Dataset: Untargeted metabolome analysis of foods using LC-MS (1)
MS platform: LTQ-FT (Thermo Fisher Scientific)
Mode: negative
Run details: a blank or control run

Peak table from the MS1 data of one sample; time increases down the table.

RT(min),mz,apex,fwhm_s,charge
25.52,394.571,5.8e2,18,-
25.56,460.332,5.3e2,15,-
25.60,552.401,1.1e3,13,-
25.60,559.455,6.1e2,604,-
25.60,502.182,6.1e2,25,-
25.60,1104.785,5.3e2,22,-
25.64,394.575,8.4e2,27,-
25.64,424.928,8.3e2,12,-
25.64,460.338,5.8e2,13,-
25.69,613.766,6.4e2,20,-
25.69,690.483,6.3e2,15,-
25.73,690.520,1.3e3,22,-
25.81,613.792,1.1e3,12,-
25.81,552.413,7.6e2,17,-
25.81,424.939,6.0e2,17,-
25.89,460.362,5.6e2,52,-
25.93,613.817,1.4e3,41,-
25.93,789.183,1.0e3,30,-
25.93,552.432,9.7e2,49,-
25.93,424.951,7.5e2,36,-
25.93,394.599,6.8e2,49,-
25.93,1104.846,5.9e2,44,-
25.93,502.213,5.3e2,52,-
25.97,424.945,7.6e2,31,-
26.02,789.191,1.0e3,46,-
26.06,690.541,1.4e3,30,-
26.06,613.827,7.2e2,21,-
26.11,1381.045,8.3e2,29,-
26.15,613.808,1.1e3,15,-
26.15,394.594,6.8e2,28,-
26.15,613.837,5.2e2,36,-
26.20,690.515,9.7e2,13,-
26.24,690.526,1.5e3,46,-
26.24,789.167,1.1e3,36,-
26.24,552.422,1.0e3,49,-
26.24,920.688,6.1e2,46,-
26.32,424.940,8.7e2,31,-
26.32,502.204,6.3e2,44,-
26.32,460.354,5.8e2,52,-
26.37,690.548,1.5e3,11,-
26.37,424.956,8.5e2,18,-
26.37,394.604,8.3e2,34,-
26.41,460.343,6.1e2,55,-
26.45,1381.006,8.0e2,56,-
26.45,394.589,7.7e2,44,-
26.50,690.536,1.3e3,13,-
26.59,613.786,1.3e3,31,-
26.59,552.410,9.2e2,36,-
26.59,424.934,7.2e2,26,-
26.59,394.581,7.1e2,51,-
26.59,1104.805,5.6e2,15,-
26.59,502.191,5.2e2,31,-
26.67,789.129,7.8e2,22,-
26.67,552.394,7.1e2,36,-
26.71,690.492,1.1e3,20,-
26.71,424.921,5.5e2,25,-
26.76,789.141,9.8e2,23,-
26.76,1366.981,5.6e2,47,-
26.79,613.773,9.7e2,20,-
26.79,1380.972,7.9e2,29,-
26.79,552.401,6.7e2,25,-
26.79,394.573,5.2e2,31,-
26.89,552.379,7.5e2,23,-
26.96,613.766,6.7e2,18,-
26.96,690.484,5.4e2,16,-
26.96,424.933,5.3e2,26,-
27.01,613.819,9.4e2,11,-
27.06,552.410,7.8e2,29,-
27.19,613.802,1.2e3,19,-
27.24,920.705,5.9e2,15,-
27.27,519.715,5.2e2,242,-
27.44,552.416,1.0e3,45,-
27.44,394.585,8.5e2,19,-
27.44,502.195,5.9e2,13,-
27.49,690.525,1.4e3,26,-
27.49,789.173,1.0e3,34,-
27.49,394.590,7.5e2,47,-
27.49,424.942,6.7e2,21,-
27.49,1348.941,6.0e2,71,-
27.49,1104.828,5.7e2,34,-
27.53,613.795,1.6e3,19,-
27.53,690.514,1.5e3,26,-
27.53,789.156,1.1e3,31,-
27.53,424.937,8.7e2,50,-
27.53,460.348,6.5e2,55,-
27.53,920.676,6.2e2,73,-
27.53,1104.805,6.0e2,16,-
27.58,552.426,9.5e2,42,-
27.58,613.781,6.0e2,28,-
27.63,690.501,6.8e2,34,-
27.71,690.541,1.4e3,16,-
27.71,613.815,1.3e3,15,-
27.71,789.185,1.0e3,10,-
27.71,552.435,8.8e2,18,-
27.71,394.596,7.0e2,37,-
27.71,460.365,5.9e2,10,-
27.76,424.952,6.8e2,16,-
27.84,394.615,6.9e2,18,-
27.89,613.839,1.3e3,13,-
27.89,690.565,1.2e3,13,-
